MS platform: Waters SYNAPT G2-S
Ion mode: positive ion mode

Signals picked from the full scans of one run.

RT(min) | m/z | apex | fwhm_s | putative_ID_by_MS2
9.82 | 766.7531 | 1.8e4 | 31 |
9.82 | 835.3563 | 1.7e4 | 31 |
9.82 | 785.3885 | 1.6e4 | 23 |
9.82 | 801.3830 | 1.2e4 | 36 |
9.90 | 808.5423 | 1.3e4 | 18 |
9.90 | 770.1371 | 1.2e4 | 18 |
9.90 | 809.1438 | 1.2e4 | 22 |
9.97 | 769.2353 | 7.3e4 | 18 |
9.97 | 769.3265 | 5.6e4 | 22 |
9.97 | 769.4179 | 4.9e4 | 13 |
9.97 | 846.2579 | 2.9e4 | 18 |
10.03 | 746.3789 | 1.8e5 | 13 |
10.03 | 746.4631 | 1.6e5 | 13 |
10.03 | 746.2957 | 1.5e5 | 13 |
10.03 | 746.5463 | 1.4e5 | 13 |
10.03 | 814.1407 | 1.4e5 | 13 |
10.03 | 814.0497 | 1.3e5 | 17 |
10.03 | 814.2313 | 1.3e5 | 13 |
10.03 | 814.3227 | 1.1e5 | 13 |
10.03 | 813.9584 | 9.4e4 | 17 |
10.03 | 746.6301 | 9.1e4 | 13 |
10.03 | 814.4133 | 7.6e4 | 13 |
10.03 | 746.7135 | 6.4e4 | 17 |
10.03 | 814.5052 | 5.4e4 | 13 |
10.03 | 746.7970 | 4.1e4 | 13 |
10.03 | 764.7990 | 3.8e4 | 17 |
10.03 | 764.9443 | 3.2e4 | 17 |
10.03 | 759.8845 | 3.0e4 | 13 |
10.03 | 828.7796 | 3.0e4 | 13 |
10.03 | 828.9639 | 2.8e4 | 13 |
10.03 | 814.6883 | 2.4e4 | 13 |
10.03 | 765.0877 | 2.2e4 | 31 |
10.03 | 760.1316 | 2.2e4 | 26 |
10.03 | 829.0560 | 2.1e4 | 22 |
10.03 | 765.3708 | 1.5e4 | 31 |
10.03 | 773.3757 | 1.2e4 | 17 |
10.03 | 845.6600 | 1.2e4 | 22 |
10.03 | 764.3682 | 1.2e4 | 31 |
10.18 | 835.5198 | 3.0e4 | 26 |
10.18 | 835.4116 | 2.9e4 | 26 |
10.42 | 480.2757 | 4.0e6 | 13 |
10.42 | 462.2651 | 2.7e6 | 13 |
10.42 | 538.2781 | 8.7e5 | 13 |
10.42 | 337.2512 | 4.2e5 | 13 |
10.42 | 596.2963 | 2.2e4 | 31 |
10.48 | 560.2588 | 2.4e4 | 18 |
10.48 | 494.2536 | 1.5e4 | 18 |
10.55 | 536.2617 | 2.9e5 | 13 |
10.55 | 353.2457 | 4.7e4 | 18 |
10.55 | 371.2557 | 2.0e4 | 18 |
10.63 | 496.2697 | 5.1e5 | 18 |
10.63 | 478.2594 | 2.7e5 | 18 |
10.63 | 460.2488 | 1.2e5 | 22 |
10.63 | 518.2515 | 9.5e4 | 18 |
10.63 | 335.2352 | 4.6e4 | 22 |
10.78 | 464.2790 | 9.0e5 | 25 |
10.78 | 339.2641 | 3.5e4 | 25 |
10.78 | 366.1711 | 2.4e4 | 23 |
10.84 | 462.2653 | 6.7e6 | 18 |
10.84 | 480.2753 | 1.3e6 | 18 |
10.84 | 337.2510 | 1.1e6 | 18 |
10.84 | 538.2778 | 5.8e5 | 18 |
10.84 | 319.2406 | 3.2e5 | 21 |
10.84 | 520.2671 | 1.7e5 | 21 |
10.84 | 209.1320 | 1.4e5 | 27 |
10.84 | 498.2851 | 1.1e5 | 13 |
10.84 | 554.2487 | 8.7e4 | 21 |
10.84 | 502.2566 | 6.7e4 | 21 |
10.84 | 413.2639 | 6.6e4 | 13 |
10.84 | 165.0695 | 3.0e4 | 18 |
10.84 | 141.0698 | 2.7e4 | 23 |
10.84 | 128.0621 | 2.4e4 | 35 |
10.84 | 211.1473 | 2.3e4 | 16 |
10.84 | 152.0618 | 2.3e4 | 23 |
10.84 | 213.1631 | 2.0e4 | 21 |
10.84 | 157.1008 | 1.6e4 | 30 |
10.84 | 227.1785 | 1.5e4 | 21 |
10.84 | 185.1321 | 1.4e4 | 21 |
10.84 | 241.1579 | 1.4e4 | 30 |
10.84 | 171.1165 | 1.3e4 | 16 |
10.84 | 241.1944 | 1.2e4 | 21 |
10.93 | 560.2591 | 1.2e5 | 16 |
10.93 | 576.2325 | 1.6e4 | 16 |
10.99 | 476.2436 | 2.4e4 | 16 |
10.99 | 631.3434 | 2.0e4 | 34 |
10.99 | 536.2366 | 1.3e4 | 21 |
10.99 | 369.2408 | 1.2e4 | 21 |
10.99 | 495.2580 | 1.2e4 | 30 |
11.05 | 542.2489 | 4.2e4 | 21 |
11.05 | 511.2996 | 2.8e4 | 21 |
11.14 | 355.2615 | 3.1e5 | 18 |
11.14 | 373.2717 | 8.7e4 | 18 |
11.14 | 431.2745 | 7.8e4 | 21 |
11.14 | 671.3357 | 5.6e4 | 18 |
11.14 | 476.2796 | 1.5e4 | 43 |
11.20 | 391.2070 | 3.6e4 | 18 |
11.28 | 497.3211 | 1.8e4 | 23 |
11.35 | 464.2807 | 1.5e6 | 21 |
11.35 | 429.2590 | 1.6e5 | 18 |
11.35 | 504.2725 | 8.3e4 | 25 |
11.35 | 353.2458 | 7.9e4 | 18 |
11.35 | 371.2562 | 5.9e4 | 18 |
11.35 | 486.2620 | 5.4e4 | 26 |
11.35 | 389.2669 | 2.7e4 | 30 |
11.35 | 335.2351 | 1.7e4 | 26 |
11.43 | 522.2831 | 2.2e5 | 16 |
11.43 | 437.3027 | 5.3e4 | 16 |
11.43 | 339.2668 | 4.0e4 | 35 |
11.43 | 439.3178 | 3.3e4 | 21 | C27H44NaO3+
11.43 | 301.2146 | 2.7e4 | 21 |
11.43 | 399.3234 | 2.5e4 | 18 |
11.43 | 417.3340 | 2.2e4 | 25 |
11.43 | 467.3125 | 2.1e4 | 18 |
11.43 | 475.3367 | 1.9e4 | 21 |
11.43 | 457.3272 | 1.9e4 | 21 |
11.43 | 419.2922 | 1.7e4 | 25 |
11.43 | 421.3076 | 1.7e4 | 21 |
11.43 | 393.3131 | 1.6e4 | 38 |
11.43 | 321.2559 | 1.3e4 | 21 |
11.43 | 473.3224 | 1.2e4 | 44 |
11.49 | 544.2648 | 1.2e5 | 30 |
11.49 | 482.2906 | 7.3e4 | 18 |
11.49 | 560.2391 | 2.1e4 | 16 |
11.49 | 427.3186 | 2.0e4 | 18 |
11.49 | 381.3128 | 1.8e4 | 18 |
11.49 | 288.2888 | 1.4e4 | 16 |
11.49 | 409.3076 | 1.2e4 | 64 |
11.55 | 355.2622 | 5.2e6 | 13 |
11.55 | 431.2748 | 1.1e6 | 18 |
11.55 | 373.2721 | 7.9e5 | 18 |
11.55 | 337.2514 | 2.5e5 | 16 |
11.55 | 319.2408 | 1.4e5 | 21 |
11.55 | 213.1633 | 5.2e4 | 16 |
11.55 | 245.1528 | 4.6e4 | 21 |
11.55 | 209.1318 | 4.3e4 | 25 |
11.55 | 159.1167 | 3.6e4 | 16 |
11.55 | 241.1945 | 3.4e4 | 25 |
11.55 | 199.1477 | 3.4e4 | 16 |
11.55 | 247.1683 | 2.9e4 | 21 |
11.55 | 145.1012 | 2.8e4 | 16 |
11.55 | 227.1787 | 2.7e4 | 16 |
11.55 | 185.1323 | 2.4e4 | 16 |
11.55 | 255.2097 | 2.4e4 | 16 |
11.55 | 239.1787 | 2.4e4 | 21 |
11.55 | 273.1838 | 2.2e4 | 21 |
11.55 | 157.1009 | 1.8e4 | 16 |
11.55 | 211.1476 | 1.8e4 | 16 |
11.55 | 183.1164 | 1.7e4 | 16 |
11.55 | 128.0621 | 1.6e4 | 16 |
11.55 | 225.1632 | 1.6e4 | 25 |
11.55 | 171.1168 | 1.6e4 | 16 |
11.55 | 215.1786 | 1.5e4 | 25 |
11.55 | 173.1322 | 1.3e4 | 25 |
11.55 | 141.0700 | 1.3e4 | 21 |
11.55 | 201.1633 | 1.3e4 | 30 |
11.55 | 147.1169 | 1.2e4 | 25 |
11.55 | 299.1992 | 1.2e4 | 13 |
11.55 | 187.1476 | 1.2e4 | 30 |
11.70 | 463.3029 | 1.8e4 | 21 |
11.70 | 606.3130 | 1.6e4 | 18 |
11.70 | 461.2850 | 1.3e4 | 21 |
11.78 | 455.3129 | 3.7e4 | 18 |
11.78 | 413.3025 | 2.5e4 | 18 |
11.78 | 389.1915 | 2.4e4 | 18 |
11.78 | 495.3055 | 1.9e4 | 43 |
11.78 | 429.2982 | 1.6e4 | 14 |
11.78 | 438.3078 | 1.4e4 | 18 |
11.78 | 655.3413 | 1.4e4 | 43 |
11.78 | 487.3013 | 1.3e4 | 23 |
11.85 | 839.4556 | 4.4e4 | 21 |
11.85 | 839.6563 | 4.0e4 | 18 |
11.85 | 839.2550 | 3.6e4 | 21 |
11.85 | 483.3073 | 3.3e4 | 18 |
11.85 | 839.8570 | 2.8e4 | 18 |
11.85 | 411.2874 | 2.2e4 | 14 |
11.85 | 268.2626 | 2.0e4 | 12 |
11.85 | 839.0549 | 1.6e4 | 16 |
11.93 | 475.1379 | 3.7e4 | 42 |
11.93 | 441.3365 | 1.7e4 | 16 |
11.99 | 119.0859 | 3.5e4 | 12 |
11.99 | 613.3342 | 1.5e4 | 30 |
12.06 | 369.2776 | 5.7e5 | 21 |
12.06 | 445.2907 | 4.4e5 | 16 |
12.06 | 387.2879 | 3.5e5 | 21 |
12.06 | 282.2787 | 3.5e5 | 16 |
12.06 | 337.2514 | 1.1e5 | 26 |
12.06 | 355.2620 | 9.9e4 | 16 |
12.06 | 492.3066 | 4.1e4 | 16 |
12.06 | 319.2409 | 3.1e4 | 26 |
12.06 | 357.2767 | 2.0e4 | 16 |
12.06 | 514.2877 | 1.9e4 | 21 |
12.06 | 159.1170 | 1.8e4 | 16 |
12.06 | 212.9698 | 1.6e4 | 39 |
12.06 | 507.2622 | 1.3e4 | 26 |
12.14 | 385.2332 | 1.0e5 | 26 |
12.14 | 443.2750 | 7.8e4 | 17 |
12.14 | 385.2722 | 3.1e4 | 17 |
12.14 | 327.2308 | 3.0e4 | 17 |
12.14 | 466.2969 | 2.3e4 | 26 |
12.14 | 367.2621 | 2.1e4 | 34 |
12.14 | 403.2827 | 1.9e4 | 17 |
12.14 | 353.2464 | 1.7e4 | 17 |
12.14 | 383.2176 | 1.2e4 | 17 |
12.20 | 802.5317 | 2.1e4 | 35 |
12.20 | 397.1607 | 1.7e4 | 39 |
12.20 | 797.5247 | 1.3e4 | 35 |
12.28 | 542.3215 | 6.2e5 | 17 | LPC 20:5, C28H48NO7P [M+H]+
12.28 | 518.3217 | 2.2e5 | 17 | LPC 18:3, C26H48NO7P [M+H]+
12.28 | 566.3191 | 2.0e5 | 17 |
12.28 | 516.3036 | 1.7e5 | 18 |
12.28 | 780.5479 | 1.7e5 | 39 | C42H80NNaO8P+
12.28 | 564.3034 | 1.6e5 | 17 |
12.28 | 341.3039 | 1.4e5 | 34 |
12.28 | 565.3100 | 1.1e5 | 21 |
12.28 | 623.3137 | 1.0e5 | 30 |
12.28 | 540.3036 | 5.7e4 | 30 |
12.28 | 476.2774 | 2.3e4 | 21 |
12.28 | 481.2302 | 1.4e4 | 30 |
12.35 | 425.3437 | 1.7e5 | 30 |
12.35 | 583.3214 | 9.5e4 | 26 |
12.35 | 397.3082 | 1.9e4 | 14 |
12.35 | 383.3293 | 1.8e4 | 30 |
12.35 | 383.2928 | 1.6e4 | 30 |
12.35 | 239.0913 | 1.5e4 | 34 |
12.43 | 494.3217 | 1.4e6 | 16 |
12.43 | 664.3421 | 2.1e5 | 12 |
12.43 | 361.2722 | 1.7e5 | 17 |
12.43 | 476.3116 | 4.7e4 | 21 |
12.43 | 457.2301 | 1.9e4 | 21 |
12.43 | 666.3513 | 1.6e4 | 30 |
12.49 | 568.3374 | 6.5e6 | 12 |
12.49 | 184.0731 | 5.2e5 | 17 |
12.49 | 385.2721 | 3.1e5 | 12 |
12.49 | 332.3301 | 8.4e4 | 21 |
12.49 | 505.2302 | 5.8e4 | 35 |
12.49 | 125.0000 | 1.8e4 | 17 |
12.49 | 544.2653 | 1.3e4 | 17 |
12.49 | 401.3423 | 1.2e4 | 16 |
12.55 | 544.3383 | 8.6e6 | 16 |
12.55 | 520.3375 | 3.4e6 | 16 |
12.55 | 502.2906 | 9.2e5 | 16 |
12.55 | 566.3187 | 3.1e5 | 12 | C28H50NNaO7P+
12.55 | 284.3304 | 2.6e5 | 12 |
12.55 | 478.2907 | 2.3e5 | 21 |
12.55 | 104.1073 | 2.1e5 | 16 |
12.55 | 482.3219 | 1.3e5 | 16 |
12.55 | 502.3265 | 1.3e5 | 16 |
12.55 | 524.2723 | 6.6e4 | 25 |
12.55 | 582.2928 | 3.3e4 | 12 |
12.55 | 545.2679 | 2.5e4 | 17 |
12.64 | 542.3192 | 2.2e5 | 17 |
12.64 | 529.3070 | 9.5e4 | 12 |
12.64 | 583.3213 | 9.5e4 | 18 |
12.64 | 558.2934 | 4.3e4 | 17 |
12.64 | 279.2309 | 1.5e4 | 35 |
12.64 | 423.3282 | 1.4e4 | 14 |
12.70 | 508.3373 | 6.3e5 | 18 |
12.70 | 571.3557 | 1.1e5 | 12 |
12.70 | 623.3136 | 7.8e4 | 23 |
12.70 | 530.3183 | 7.6e4 | 14 |
12.70 | 303.2305 | 3.3e4 | 18 |
12.70 | 357.1684 | 2.4e4 | 47 |
12.70 | 239.0911 | 1.7e4 | 14 |
12.70 | 339.1582 | 1.2e4 | 44 |
12.78 | 528.3423 | 1.8e5 | 18 |
12.78 | 504.3055 | 8.3e4 | 21 |
12.78 | 642.3582 | 3.7e4 | 12 |
12.78 | 363.2880 | 1.3e4 | 30 |
12.85 | 496.3388 | 9.0e6 | 18 | LPC 16:0, C24H50NO7P [M+H]+
12.85 | 478.3273 | 9.8e5 | 18 |
12.85 | 104.1074 | 3.1e5 | 21 |
12.85 | 518.3194 | 3.0e5 | 18 | C24H50NNaO7P+
12.85 | 436.2802 | 7.4e4 | 21 |
12.85 | 459.2464 | 4.6e4 | 12 |
12.85 | 599.4360 | 1.9e4 | 25 |
12.93 | 570.2801 | 1.0e6 | 16 |
12.93 | 480.3064 | 2.5e5 | 12 | LPE 18:1, C23H46NO7P [M+H]+
12.93 | 592.2619 | 2.0e5 | 21 |
12.93 | 552.2696 | 2.0e5 | 12 |
12.93 | 385.2722 | 1.0e5 | 16 |
12.93 | 534.2928 | 8.1e4 | 12 |
12.93 | 301.2152 | 7.7e4 | 26 |
12.93 | 462.2957 | 7.1e4 | 12 |
12.93 | 106.0502 | 5.4e4 | 21 |
12.93 | 311.2357 | 4.2e4 | 16 |
12.93 | 502.2883 | 3.1e4 | 12 |
12.93 | 465.2376 | 3.1e4 | 21 |
12.93 | 293.2251 | 1.8e4 | 16 |
12.99 | 522.3543 | 9.0e6 | 12 | LPC 18:1, C26H52NO7P [M+H]+
12.99 | 504.3423 | 6.1e5 | 12 | C24H52NNaO6P+
12.99 | 544.3349 | 3.9e5 | 12 |
12.99 | 339.2882 | 7.4e4 | 16 |
12.99 | 485.2616 | 4.9e4 | 12 |
13.05 | 482.3584 | 1.1e6 | 16 | C24H53NO6P+
13.05 | 546.2799 | 2.2e5 | 16 |
13.05 | 732.5461 | 8.6e4 | 16 |
13.05 | 528.2694 | 5.8e4 | 16 |
13.05 | 560.3084 | 5.4e4 | 12 |
13.05 | 568.2620 | 5.1e4 | 16 |
13.05 | 480.3424 | 4.6e4 | 12 |
13.05 | 441.2377 | 2.1e4 | 16 |
13.05 | 287.2358 | 1.4e4 | 16 |
13.05 | 522.2784 | 1.4e4 | 25 |
13.14 | 548.3682 | 1.1e6 | 14 |
13.14 | 570.3501 | 1.6e5 | 14 |
13.14 | 764.5187 | 1.1e5 | 35 |
13.14 | 623.5004 | 2.9e4 | 39 |
13.14 | 730.5343 | 1.9e4 | 39 |
13.20 | 510.3532 | 2.7e6 | 18 |
13.20 | 756.5501 | 4.1e5 | 30 |
13.20 | 532.3350 | 3.3e5 | 18 |
13.20 | 508.3739 | 2.6e5 | 14 |
13.20 | 790.5340 | 5.8e4 | 30 |
13.20 | 649.5158 | 1.3e4 | 30 |
13.20 | 572.2942 | 1.3e4 | 18 |
13.28 | 536.3692 | 1.3e5 | 18 | LPC 19:1, C27H54NO7P [M+H]+
13.28 | 558.3506 | 2.0e4 | 18 |
13.35 | 758.5656 | 1.8e6 | 30 | C42H81NO8P+
13.35 | 341.3040 | 9.3e5 | 18 |
13.35 | 782.5648 | 8.8e5 | 26 |
13.35 | 796.5215 | 2.0e5 | 26 |
13.35 | 644.3742 | 1.6e5 | 14 |
13.35 | 820.5217 | 7.5e4 | 26 |
13.35 | 802.5319 | 5.5e4 | 30 |
13.35 | 822.5354 | 4.2e4 | 26 |
13.35 | 794.5065 | 3.4e4 | 34 |
13.35 | 794.5643 | 3.3e4 | 25 |
13.35 | 768.5486 | 3.2e4 | 26 |
13.35 | 580.4137 | 2.1e4 | 14 |
13.35 | 602.4251 | 2.0e4 | 21 |
13.35 | 624.4380 | 1.8e4 | 14 |
13.35 | 786.4995 | 1.5e4 | 43 |
13.35 | 812.5162 | 1.4e4 | 37 |
13.35 | 558.3992 | 1.3e4 | 21 |
13.43 | 780.5480 | 1.1e6 | 26 |
13.43 | 804.5473 | 4.0e5 | 18 |
13.43 | 303.2311 | 3.0e5 | 30 |
13.43 | 778.5320 | 1.7e5 | 30 |
13.43 | 721.4736 | 3.3e4 | 30 |
13.43 | 746.5583 | 2.2e4 | 21 |
13.43 | 702.5318 | 1.9e4 | 25 |
13.43 | 658.5064 | 1.7e4 | 25 |
13.43 | 790.5840 | 1.7e4 | 21 |
13.43 | 788.5054 | 1.2e4 | 13 |
13.43 | 745.4748 | 1.2e4 | 30 |
13.49 | 524.3695 | 8.4e6 | 13 | C26H55NO7P+
13.49 | 546.3504 | 9.5e5 | 21 | C26H54NNaO7P+
13.49 | 506.3583 | 5.0e5 | 13 |
13.49 | 482.3220 | 3.4e5 | 21 |
13.49 | 104.1073 | 1.6e5 | 13 |
13.49 | 464.3114 | 1.5e5 | 18 |
13.55 | 562.3242 | 2.1e5 | 21 |
13.55 | 487.2771 | 6.5e4 | 21 |
13.55 | 627.4676 | 2.1e4 | 16 |
13.55 | 526.4281 | 1.6e4 | 16 |
13.55 | 614.4806 | 1.6e4 | 25 |
13.55 | 570.4542 | 1.3e4 | 21 |
13.64 | 550.3840 | 4.2e5 | 14 | LPC 20:1, C28H56NO7P [M+H]+
13.64 | 572.3660 | 6.7e4 | 14 |
13.64 | 588.3395 | 2.0e4 | 21 |
13.70 | 806.5651 | 5.3e6 | 39 |
13.70 | 550.6257 | 3.6e4 | 18 |
13.70 | 672.4185 | 1.4e4 | 18 |
13.79 | 269.2256 | 5.2e5 | 18 |
13.79 | 287.2356 | 4.0e4 | 18 |
13.79 | 199.1477 | 2.1e4 | 46 |
13.79 | 145.1013 | 1.6e4 | 34 |
13.79 | 175.1479 | 1.4e4 | 39 |
13.79 | 173.1324 | 1.3e4 | 38 |
13.79 | 119.0856 | 1.2e4 | 21 |
13.79 | 171.1165 | 1.2e4 | 43 |
13.85 | 828.5471 | 4.1e6 | 18 |
13.85 | 832.5804 | 1.2e6 | 48 |
13.85 | 780.5473 | 1.1e6 | 21 |
13.85 | 844.5211 | 7.4e5 | 25 |
13.85 | 796.5205 | 1.8e5 | 21 |
13.85 | 769.4737 | 1.6e5 | 18 |
13.85 | 800.5162 | 8.9e4 | 18 | C44H76NNaO8P+
13.85 | 560.3657 | 5.7e4 | 44 |
13.85 | 848.5498 | 5.5e4 | 48 |
13.85 | 802.5301 | 4.4e4 | 21 |
13.85 | 795.4961 | 3.9e4 | 25 |
13.85 | 645.4816 | 3.4e4 | 21 |
13.85 | 518.3192 | 3.2e4 | 18 |
13.85 | 785.4480 | 2.8e4 | 30 |
13.85 | 849.5544 | 2.4e4 | 56 |
13.85 | 702.4639 | 1.7e4 | 18 |
13.85 | 752.5170 | 1.5e4 | 30 |
13.85 | 610.1808 | 1.4e4 | 21 |
13.85 | 774.5038 | 1.3e4 | 26 |
13.85 | 806.6209 | 1.2e4 | 51 |
13.93 | 810.5955 | 3.3e5 | 48 | PC 38:4, C46H84NO8P [M+H]+
13.93 | 313.2727 | 3.0e4 | 16 |
13.93 | 814.5295 | 1.6e4 | 21 |
14.00 | 762.5030 | 1.0e5 | 18 |
14.00 | 510.3892 | 3.3e4 | 30 |
14.00 | 784.4851 | 3.3e4 | 18 |
14.00 | 621.4843 | 2.7e4 | 18 |
14.00 | 812.5032 | 1.8e4 | 18 |
14.00 | 339.2885 | 1.6e4 | 21 |
